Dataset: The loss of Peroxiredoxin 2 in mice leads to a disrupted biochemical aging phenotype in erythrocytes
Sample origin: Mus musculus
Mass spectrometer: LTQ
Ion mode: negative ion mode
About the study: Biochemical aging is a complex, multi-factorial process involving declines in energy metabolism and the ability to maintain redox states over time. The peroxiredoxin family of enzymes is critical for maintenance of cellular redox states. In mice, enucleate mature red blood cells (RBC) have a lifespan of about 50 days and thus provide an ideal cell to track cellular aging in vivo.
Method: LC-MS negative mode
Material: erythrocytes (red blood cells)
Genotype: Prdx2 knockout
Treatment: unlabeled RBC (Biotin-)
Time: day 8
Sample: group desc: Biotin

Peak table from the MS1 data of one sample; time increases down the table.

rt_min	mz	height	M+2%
6.11	606.6	3.8e3	-
6.11	769.5	3.2e3	-
6.11	741.5	1.7e3	-
6.12	862.0	1.3e4	-
6.12	749.6	9.2e3	-
6.12	691.3	8.9e3	-
6.12	817.6	7.8e3	-
6.12	709.5	6.0e3	-
6.12	722.8	5.8e3	-
6.12	610.0	5.0e3	-
6.12	328.5	4.6e3	-
6.12	613.7	3.3e3	-
6.12	342.2	2.9e3	-
6.13	846.6	1.0e4	-
6.13	636.8	9.1e3	-
6.13	167.1	7.9e3	-
6.13	709.9	7.2e3	-
6.13	692.1	7.2e3	-
6.13	327.4	5.4e3	-
6.13	562.7	4.1e3	-
6.13	237.1	4.1e3	-
6.13	602.5	3.5e3	-
6.13	493.4	2.9e3	-
6.13	437.3	2.5e3	-
6.13	676.7	9.4e3	-
6.13	381.5	7.9e3	-
6.13	352.5	7.8e3	-
6.13	658.4	6.4e3	-
6.13	694.1	6.0e3	-
6.13	696.3	5.9e3	-
6.13	250.3	4.6e3	-
6.13	382.5	4.3e3	-
6.13	292.0	3.4e3	-
6.13	705.1	3.2e3	-
6.13	688.0	2.7e3	-
6.13	432.4	2.4e3	-
6.13	907.1	2.3e3	-
6.13	625.7	2.2e3	-
6.14	537.5	1.3e4	-
6.14	849.4	7.2e3	-
6.14	354.9	6.6e3	-
6.14	881.5	5.6e3	-
6.14	623.7	4.0e3	-
6.14	787.7	3.5e3	-
6.14	263.5	3.2e3	-
6.14	752.6	3.2e3	-
6.14	551.4	2.6e3	-
6.14	305.3	2.2e3	-
6.14	451.5	2.2e3	-
6.15	564.6	1.3e4	-
6.15	716.5	1.3e4	-
6.15	768.5	7.6e3	-
6.15	709.0	7.1e3	-
6.15	276.4	6.1e3	-
6.15	721.8	5.8e3	-
6.15	610.7	5.7e3	-
6.15	280.4	4.8e3	-
6.15	505.0	4.5e3	-
6.15	592.7	4.5e3	-
6.15	701.5	3.9e3	-
6.15	682.4	3.7e3	-
6.15	217.1	3.5e3	-
6.15	795.5	2.7e3	-
6.15	363.2	2.5e3	-
6.15	640.9	2.5e3	-
6.15	852.3	2.5e3	-
6.15	246.1	2.3e3	-
6.15	490.9	2.2e3	-
6.15	392.6	7.8e3	-
6.15	298.4	6.5e3	-
6.15	111.1	5.8e3	-
6.15	181.1	5.7e3	-
6.15	841.0	5.0e3	-
6.15	286.4	4.2e3	-
6.15	905.7	4.0e3	-
6.15	714.3	3.4e3	-
6.15	740.4	2.6e3	-
6.15	617.8	2.5e3	-
6.15	452.5	2.0e3	-
6.16	858.0	1.2e4	-
6.16	805.0	9.8e3	-
6.16	903.7	6.4e3	-
6.16	798.6	5.6e3	-
6.16	128.2	4.4e3	-
6.16	636.6	4.3e3	-
6.16	674.9	3.6e3	-
6.16	204.3	3.1e3	-
6.16	673.7	2.8e3	-
6.16	582.6	2.5e3	-
6.16	496.5	2.0e3	-
6.17	374.4	5.5e3	-
6.17	665.7	5.2e3	-
6.17	838.1	4.4e3	-
6.17	312.6	3.1e3	-
6.17	422.4	3.0e3	-
6.17	594.6	2.6e3	-
6.18	695.3	7.0e3	-
6.18	507.6	6.2e3	-
6.18	868.4	5.4e3	-
6.18	667.8	4.1e3	-
